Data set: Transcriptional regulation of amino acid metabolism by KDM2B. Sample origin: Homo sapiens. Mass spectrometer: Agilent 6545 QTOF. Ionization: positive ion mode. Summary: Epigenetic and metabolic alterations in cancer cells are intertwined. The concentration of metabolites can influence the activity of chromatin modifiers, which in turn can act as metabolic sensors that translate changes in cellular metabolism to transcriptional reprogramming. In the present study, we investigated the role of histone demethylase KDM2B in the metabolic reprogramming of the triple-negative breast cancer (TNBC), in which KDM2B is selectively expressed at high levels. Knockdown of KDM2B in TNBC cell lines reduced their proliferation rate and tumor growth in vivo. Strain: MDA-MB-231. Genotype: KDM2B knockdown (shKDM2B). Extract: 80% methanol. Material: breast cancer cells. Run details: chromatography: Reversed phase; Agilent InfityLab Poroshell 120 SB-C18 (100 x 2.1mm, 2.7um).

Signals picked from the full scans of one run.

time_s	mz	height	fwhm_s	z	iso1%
75	172.1522	4.0e5	10	-	-
75	244.8955	3.5e5	4	-	-
75	423.9897	3.5e5	3	-	-
75	109.0285	3.1e5	5	-	-
75	305.9738	3.0e5	5	-	-
75	183.0858	2.8e5	5	-	-
75	492.0448	2.8e5	3	-	-
75	470.0636	2.5e5	3	-	-
75	522.9098	2.2e5	5	-	-
75	168.0321	1.9e5	3	-	-
75	344.9923	1.7e5	4	-	-
75	609.0910	1.6e5	3	-	-
76	103.0392	9.1e5	22	-	-
76	622.7827	5.8e5	4	-	-
76	187.1258	4.1e5	10	-	-
76	191.1456	2.8e5	5	-	-
76	264.9105	2.8e5	3	-	-
76	111.0440	2.3e5	6	-	-
76	188.0346	2.1e5	3	-	-
76	173.1643	6.1e5	3	-	-
76	498.7822	5.3e5	7	-	-
76	426.0061	3.4e5	7	-	-
76	442.8198	3.1e5	5	-	-
76	404.0246	2.9e5	6	-	-
76	582.7643	2.2e5	3	-	-
76	241.9699	2.2e5	5	-	-
76	390.7559	1.6e5	7	-	-
77	282.1178	1.1e6	6	-	-
77	229.1290	6.6e5	3	-	-
77	440.8227	6.4e5	5	-	-
77	274.0169	6.3e5	3	-	-
77	489.1133	5.5e5	5	-	-
77	315.1418	5.4e5	5	-	-
77	389.1788	3.4e5	4	-	-
77	520.7634	2.2e5	5	-	-
77	233.0624	2.2e5	6	-	-
77	362.9846	2.1e5	9	-	-
77	136.9396	1.9e5	4	-	-
77	392.7530	1.8e5	6	-	-
78	235.0917	1.1e6	5	-	-
